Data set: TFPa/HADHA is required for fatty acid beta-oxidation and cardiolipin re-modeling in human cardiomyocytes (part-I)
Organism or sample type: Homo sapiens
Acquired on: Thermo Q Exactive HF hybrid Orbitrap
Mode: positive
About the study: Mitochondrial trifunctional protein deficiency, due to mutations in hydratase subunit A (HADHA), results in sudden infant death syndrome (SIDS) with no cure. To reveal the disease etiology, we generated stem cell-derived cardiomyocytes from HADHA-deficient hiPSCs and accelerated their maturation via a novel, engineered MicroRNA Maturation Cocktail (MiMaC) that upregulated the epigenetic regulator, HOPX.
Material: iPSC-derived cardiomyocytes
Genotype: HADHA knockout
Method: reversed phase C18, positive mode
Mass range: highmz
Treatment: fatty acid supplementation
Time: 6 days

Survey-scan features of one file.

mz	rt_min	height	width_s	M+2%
1494.445	9.52	7.0e4	5	-
1624.367	9.52	7.0e4	6	75
1752.430	9.52	6.3e4	9	-
1566.410	9.52	5.9e4	6	-
1595.385	9.52	5.0e4	4	-
1679.856	9.52	5.0e4	7	-
1609.858	9.52	4.9e4	4	-
1432.007	9.52	4.8e4	5	-
1564.895	9.52	4.7e4	6	-
1548.076	9.52	4.6e4	5	-
1529.926	9.52	4.3e4	8	-
1675.390	9.52	4.3e4	7	-
1545.464	9.52	4.1e4	3	-
1504.940	9.52	4.0e4	3	-
1624.865	9.52	4.0e4	4	-
1780.804	9.52	3.9e4	11	-
1449.036	9.52	3.9e4	5	-
1580.920	9.53	2.1e5	8	-
1496.461	9.53	2.1e5	6	-
1695.829	9.53	9.8e4	9	-
1535.917	9.53	8.7e4	5	97
1693.825	9.53	7.3e4	9	-
1560.929	9.53	6.5e4	2	-
1472.455	9.53	5.4e4	6	-
1638.376	9.53	4.5e4	6	-
1653.843	9.53	4.4e4	5	-
1481.437	9.53	4.4e4	2	-
1751.784	9.53	4.0e4	5	-
1604.391	9.53	3.8e4	2	-
1629.856	9.53	3.8e4	3	-
1553.404	9.53	3.7e4	4	-
1550.938	9.53	1.1e5	5	-
1608.391	9.53	9.5e4	7	-
1753.788	9.53	5.8e4	4	-
1666.868	9.53	5.3e4	5	-
1514.437	9.53	4.8e4	5	-
1576.408	9.53	4.7e4	4	-
1376.968	9.53	4.6e4	8	-
1590.413	9.53	4.5e4	4	-
1530.037	9.53	4.2e4	5	-
1561.434	9.53	4.1e4	7	-
1588.415	9.53	4.0e4	8	-
1556.420	9.53	3.7e4	4	-
1524.412	9.53	3.7e4	5	-
1521.462	9.53	3.0e5	6	-
1635.872	9.53	1.7e5	8	-
1485.969	9.53	1.5e5	5	-
1511.971	9.53	9.3e4	1	-
1495.456	9.53	8.4e4	6	-
1587.933	9.53	7.6e4	7	-
1565.902	9.53	6.7e4	5	78
1542.119	9.53	6.7e4	4	-
1594.890	9.53	6.4e4	6	98
1720.849	9.53	6.2e4	11	-
1571.889	9.53	6.1e4	6	78
1525.429	9.53	6.0e4	6	-
1546.435	9.53	5.5e4	6	96
1614.877	9.53	5.0e4	5	-
1589.927	9.53	4.9e4	5	-
1547.068	9.53	4.8e4	5	-
1598.908	9.53	4.8e4	9	-
1482.945	9.53	4.8e4	6	-
1636.372	9.53	4.5e4	5	-
1616.886	9.53	4.1e4	6	-
1678.852	9.53	4.0e4	6	-
1527.437	9.53	3.8e4	7	108
1656.853	9.53	3.7e4	6	-
1593.413	9.53	3.6e4	2	-
1608.897	9.54	7.1e4	7	-
1557.926	9.54	6.0e4	5	69
1570.424	9.54	4.0e4	4	-
1617.390	9.54	3.9e4	4	-
1658.865	9.54	3.7e4	8	-
1581.925	9.55	1.0e5	7	-
1618.914	9.55	6.4e4	6	-
1471.249	9.55	5.7e4	7	-
1622.391	9.55	3.7e4	5	-
1577.914	9.55	3.7e5	8	100
1508.963	9.55	3.3e5	6	72
1510.471	9.55	2.8e5	6	41
1513.936	9.55	1.6e5	6	70
1491.955	9.55	1.4e5	6	-
1548.929	9.55	1.3e5	3	-
1578.414	9.55	1.1e5	6	84
1639.884	9.55	9.9e4	6	45
1517.452	9.55	9.6e4	7	-
1696.832	9.55	8.6e4	9	-
1588.934	9.55	8.5e4	5	-
1551.441	9.55	8.0e4	6	-
1637.372	9.55	6.5e4	3	-
1541.113	9.55	6.2e4	5	-
1567.415	9.55	6.2e4	5	-
1454.218	9.55	5.9e4	6	-
1574.900	9.55	5.2e4	6	-
1597.903	9.55	4.9e4	9	-
1526.436	9.55	4.7e4	5	-
1615.881	9.55	4.5e4	8	-
1698.836	9.55	4.4e4	7	60
1476.204	9.55	4.3e4	6	-
1587.400	9.55	4.3e4	4	-
1755.788	9.55	3.9e4	7	-
1568.915	9.55	3.9e4	5	-
1520.458	9.56	3.8e5	6	-
1662.892	9.56	1.2e5	10	-
1534.472	9.56	1.1e5	5	-
1536.422	9.56	8.3e4	5	-
1591.421	9.56	8.2e4	6	76
1487.482	9.56	7.7e4	5	-
1694.832	9.56	7.0e4	9	-
1607.392	9.56	6.2e4	7	-
1620.400	9.56	6.1e4	3	-
1530.453	9.56	5.6e4	5	-
1645.895	9.56	5.0e4	7	86
1528.931	9.56	4.4e4	5	-
1657.859	9.56	4.1e4	7	-
1610.398	9.56	4.1e4	7	-
1522.474	9.57	2.6e5	5	-
1562.947	9.57	1.4e5	6	-
1650.384	9.57	1.2e5	7	57
1593.897	9.57	9.0e4	8	-
1741.476	9.57	7.3e4	4	52
1588.949	9.57	6.8e4	5	-
1739.476	9.57	5.8e4	4	-
1555.128	9.57	5.2e4	5	-
1570.933	9.57	5.1e4	2	-
1515.439	9.57	4.9e4	7	-
1581.423	9.57	4.7e4	7	-
1556.924	9.57	4.6e4	6	-
1704.856	9.57	4.5e4	8	-
1575.426	9.57	4.4e4	2	-
1437.005	9.57	4.1e4	4	-
1538.940	9.57	3.9e4	8	-
1532.962	9.57	1.1e5	8	-
1538.435	9.57	4.6e4	7	-
1627.378	9.57	4.2e4	6	-
1583.918	9.58	4.6e4	7	-
1511.988	9.58	1.5e5	5	-
1202.334	9.58	9.5e4	4	-
1591.924	9.58	9.1e4	9	-
1563.448	9.58	9.1e4	5	-
1621.904	9.58	6.2e4	9	-
1740.475	9.58	5.7e4	4	-
1540.960	9.58	5.1e4	7	-
1599.909	9.58	4.8e4	8	-
1576.450	9.58	4.6e4	5	-
1649.890	9.58	4.5e4	6	-
1622.407	9.58	4.3e4	7	-
1634.405	9.58	4.1e4	5	-
1533.466	9.59	1.7e5	5	-
1561.940	9.59	9.5e4	9	-
1563.949	9.59	8.4e4	5	-
1617.912	9.59	5.5e4	6	-
1530.950	9.59	4.4e4	3	-
1605.431	9.60	4.4e4	5	-
1534.975	9.61	7.9e4	7	-
1545.973	9.61	4.1e5	7	41
1506.041	9.61	1.7e5	6	31
1603.931	9.61	1.6e5	8	108
1754.446	9.61	1.5e5	3	67
1728.430	9.61	1.4e5	4	57
1702.417	9.61	1.4e5	4	52
1523.067	9.61	1.4e5	6	-
1528.027	9.61	1.2e5	12	-
1676.401	9.61	1.2e5	6	56
1661.886	9.61	1.1e5	9	-
1663.894	9.61	1.0e5	11	49
1782.470	9.61	7.8e4	3	-
1524.493	9.61	7.5e4	5	-
1721.848	9.61	7.1e4	10	59
1590.919	9.61	6.6e4	8	-
1539.954	9.61	5.8e4	8	-
1778.442	9.61	5.5e4	6	-
1575.449	9.61	4.3e4	4	-
1634.907	9.61	3.7e4	2	-
1648.887	9.61	3.7e4	6	-
1779.805	9.61	3.7e4	13	-
1546.473	9.62	5.7e4	3	-
1607.930	9.62	4.1e4	4	-
1630.955	9.63	3.9e4	10	-
1781.466	9.64	9.6e4	4	-
1548.990	9.64	5.0e4	3	-
1472.961	9.66	5.3e4	13	-
1524.077	9.72	8.7e4	7	-
1529.030	9.72	8.7e4	13	-
1550.007	9.72	6.3e4	10	47
1804.466	9.72	6.2e4	4	-
1830.482	9.72	5.5e4	4	-
1571.994	9.72	4.8e4	10	46
1856.494	9.72	3.9e4	4	68
1626.386	9.81	8.6e4	3	-
1471.953	9.81	6.8e4	7	-
1400.967	9.81	5.9e4	7	-
1554.920	9.82	6.7e4	6	-
1473.972	9.82	2.5e5	6	-
1652.401	9.82	1.6e5	4	-
1447.956	9.82	1.1e5	6	-
1469.941	9.82	8.9e4	5	-
1551.355	9.82	8.7e4	3	23
1399.963	9.82	7.2e4	6	-
1813.500	9.82	3.7e4	4	-
1755.451	9.83	2.0e5	5	-
1550.352	9.84	8.2e4	3	-
1555.921	9.84	5.7e4	6	-
1815.498	9.84	4.4e4	4	63
1499.987	9.86	4.0e5	6	71
1780.463	9.86	3.7e5	4	84
1403.996	9.86	3.6e5	5	37
1678.416	9.86	3.6e5	5	-
1832.494	9.86	3.4e5	4	89
1521.972	9.86	3.0e5	6	65
1421.023	9.86	2.9e5	5	40
1425.978	9.86	2.6e5	6	56
1474.976	9.86	2.2e5	7	-
1495.956	9.86	2.0e5	7	-
1754.448	9.86	1.5e5	5	-
1576.368	9.86	1.4e5	4	60
1858.509	9.86	1.3e5	4	98
1377.981	9.86	9.5e4	6	39
1579.930	9.86	9.4e4	7	85
1395.008	9.86	7.4e4	6	43
1553.915	9.86	6.9e4	6	-
1637.886	9.86	4.9e4	9	106
1460.042	9.88	4.7e4	6	-
1602.384	9.88	2.3e5	5	-
1604.391	9.88	1.6e5	4	-
1603.387	9.90	2.3e5	5	-
1499.068	9.91	4.2e5	8	-
1504.022	9.91	2.7e5	9	-
1526.001	9.91	1.4e5	9	-
1276.354	9.91	1.0e5	4	-
1547.987	9.91	9.8e4	8	-
1606.952	9.91	5.2e4	8	50
1623.445	9.91	4.6e4	5	57
1502.082	9.91	3.8e4	6	-
1657.425	9.93	2.4e5	5	-
1548.991	9.93	8.0e4	7	-
1658.429	9.95	8.2e4	5	-
1560.372	9.96	9.0e4	3	60
1649.462	9.96	6.2e4	5	63
1783.481	9.96	3.6e5	5	-
1501.077	9.96	1.3e5	9	-
1241.988	9.96	6.3e4	5	-
1586.388	9.97	1.2e5	4	71
1675.477	9.97	9.7e4	4	73
1809.497	9.99	2.7e5	10	-
1701.493	9.99	1.6e5	4	79
1727.508	9.99	2.1e5	4	82
1612.403	9.99	1.2e5	4	68
1525.083	9.99	8.5e4	7	-
1508.057	9.99	8.2e4	8	41
1530.037	9.99	5.3e4	8	-
1765.405	9.99	4.9e4	3	-
1819.444	9.99	4.3e4	3	-
1748.436	9.99	4.2e4	4	83
1640.426	9.99	3.9e4	4	-
1268.003	9.99	4.9e4	7	-
1876.397	10.00	5.9e4	4	-
1790.414	10.00	5.4e4	4	109
1851.381	10.00	4.2e4	4	38
1639.424	10.00	6.4e4	4	-
1763.494	10.01	5.8e4	4	-
1816.437	10.01	5.1e4	4	-
1753.524	10.01	1.7e5	4	76
1730.539	10.01	4.1e4	2	-
1638.421	10.02	5.4e4	4	-
1762.491	10.03	2.3e5	4	-
1779.539	10.03	8.1e4	4	82
1295.023	10.03	4.4e4	7	-
1935.353	10.03	3.6e4	4	-
1294.020	10.05	5.0e4	9	-
1834.510	10.08	1.7e5	8	-
1886.538	10.08	5.9e4	5	-
1889.529	10.08	3.9e4	4	-
1835.513	10.09	2.0e5	9	-
1860.526	10.09	1.0e5	6	-
1887.540	10.09	6.3e4	6	-
1406.012	10.12	3.8e5	10	42
1423.039	10.12	3.4e5	8	39
1427.993	10.12	2.6e5	7	53
1449.973	10.12	1.5e5	7	-
1379.997	10.12	1.2e5	5	38
1397.024	10.12	1.0e5	5	32
1401.979	10.12	7.9e4	7	-
1695.452	10.12	4.7e4	7	-
1423.958	10.13	4.1e4	7	-
1445.942	10.14	3.6e4	7	-
1471.956	10.14	1.2e5	7	-
1720.464	10.14	4.7e4	5	76
1746.481	10.14	4.4e4	8	68
1694.450	10.14	3.8e4	6	-
1529.914	10.14	3.9e4	7	75
1497.971	10.16	9.2e4	7	-
1476.992	10.19	9.6e4	9	-
1502.002	10.19	9.0e4	10	-
1498.974	10.19	7.3e4	7	-
1454.008	10.19	2.3e5	11	-
1523.987	10.19	7.2e4	9	-
1242.112	10.19	3.9e4	3	43
1432.027	10.21	3.4e5	8	40
1449.054	10.21	3.1e5	8	-
1455.013	10.21	1.9e5	10	-
1480.023	10.21	1.9e5	9	-
1268.127	10.21	7.4e4	3	39
1524.990	10.21	5.0e4	8	-
1458.041	10.22	3.6e5	7	44
1475.068	10.22	3.3e5	7	34
1352.372	10.22	1.5e5	4	53
1484.055	10.22	1.3e5	6	-
1451.062	10.22	1.2e5	6	-
1753.524	10.22	1.1e5	4	-
1773.500	10.22	4.0e4	8	-
1508.049	10.22	3.7e4	7	-
1754.527	10.24	1.4e5	4	-
1351.372	10.24	1.3e5	4	-
1501.082	10.24	1.2e5	6	-
1350.372	10.24	9.3e4	4	-
1506.036	10.24	6.2e4	8	-
1842.444	10.24	4.7e4	4	-
1355.369	10.24	4.5e4	4	-
1862.540	10.24	3.1e5	6	-
1779.540	10.24	1.9e5	4	84
1805.555	10.24	1.8e5	4	90
1832.572	10.24	1.5e5	4	-
1840.538	10.24	1.1e5	5	-
1485.060	10.24	9.4e4	6	-
1868.465	10.24	5.0e4	4	-
1866.554	10.24	4.0e4	6	-
1857.584	10.25	3.9e4	5	-
1839.535	10.25	3.2e5	5	-
1864.547	10.25	2.5e5	5	-
1831.570	10.25	1.1e5	4	-
1871.476	10.25	4.1e4	4	-
1656.428	10.26	2.3e5	3	-
1677.493	10.26	1.1e5	3	-
1858.590	10.26	4.9e4	5	-
1889.559	10.27	9.0e4	8	-
1580.399	10.28	3.2e5	3	59
1703.508	10.28	1.9e5	3	-
1729.523	10.28	1.8e5	4	-
1476.293	10.28	1.2e5	3	51
1450.277	10.28	9.2e4	4	57
1888.555	10.28	8.1e4	8	-
1575.443	10.28	7.3e4	3	63
1890.566	10.28	6.3e4	7	-
1792.427	10.28	3.7e4	4	-
1320.157	10.28	3.7e4	3	48
1601.459	10.28	3.0e5	3	59
1217.987	10.28	6.1e4	3	-
1218.990	10.30	4.5e4	3	-
1755.541	10.31	1.3e5	5	-
1244.001	10.31	5.2e4	5	45
1648.404	10.31	5.2e4	3	62
1502.309	10.31	4.9e4	3	70
1819.452	10.31	4.1e4	5	-
1717.396	10.32	8.5e4	4	52
1674.419	10.32	5.6e4	3	77
1723.479	10.32	4.3e4	3	-
1774.361	10.32	3.8e4	2	97
1801.381	10.32	5.4e4	4	-
1748.489	10.33	3.7e4	5	-
1726.447	10.34	1.2e5	4	-
1700.436	10.34	8.7e4	4	78
1800.371	10.34	4.3e4	3	-
1886.349	10.34	4.1e4	4	95
1747.428	10.34	4.0e4	3	-
1742.407	10.34	1.2e5	3	-
1710.204	10.34	3.7e4	1	-
1781.558	10.34	1.3e5	3	-
1527.097	10.34	3.9e4	9	46
1685.727	10.35	6.1e4	3	-
1826.390	10.35	6.0e4	3	-
1746.423	10.35	5.8e4	3	-
1913.368	10.35	5.1e4	5	-
1750.493	10.35	3.9e4	4	-
1727.451	10.35	1.3e5	4	-
1853.414	10.35	9.1e4	5	-
1774.498	10.35	4.4e4	3	-
1795.453	10.36	3.6e5	4	-
1768.429	10.36	2.7e5	4	-
1710.743	10.36	8.4e4	3	-
1855.408	10.36	7.6e4	5	-
1911.370	10.36	4.2e4	2	-
1469.018	10.36	5.3e4	14	-
1857.420	10.36	4.3e4	2	-
1716.498	10.37	5.6e4	3	-
1794.448	10.37	2.5e5	4	-
1797.454	10.37	1.9e5	4	-
1752.459	10.37	1.1e5	5	-
1804.487	10.37	8.3e4	5	-
1856.415	10.37	6.9e4	5	-
1914.366	10.37	4.0e4	3	-
1729.446	10.37	3.9e4	2	-
1779.477	10.38	1.2e5	6	-
1854.409	10.38	9.9e4	4	-
1737.216	10.38	5.3e4	1	-
1472.041	10.38	4.5e4	7	-
1737.705	10.39	1.2e5	2	-
1852.405	10.39	6.9e4	5	-
1799.460	10.39	6.8e4	4	-
1939.382	10.39	5.4e4	5	-
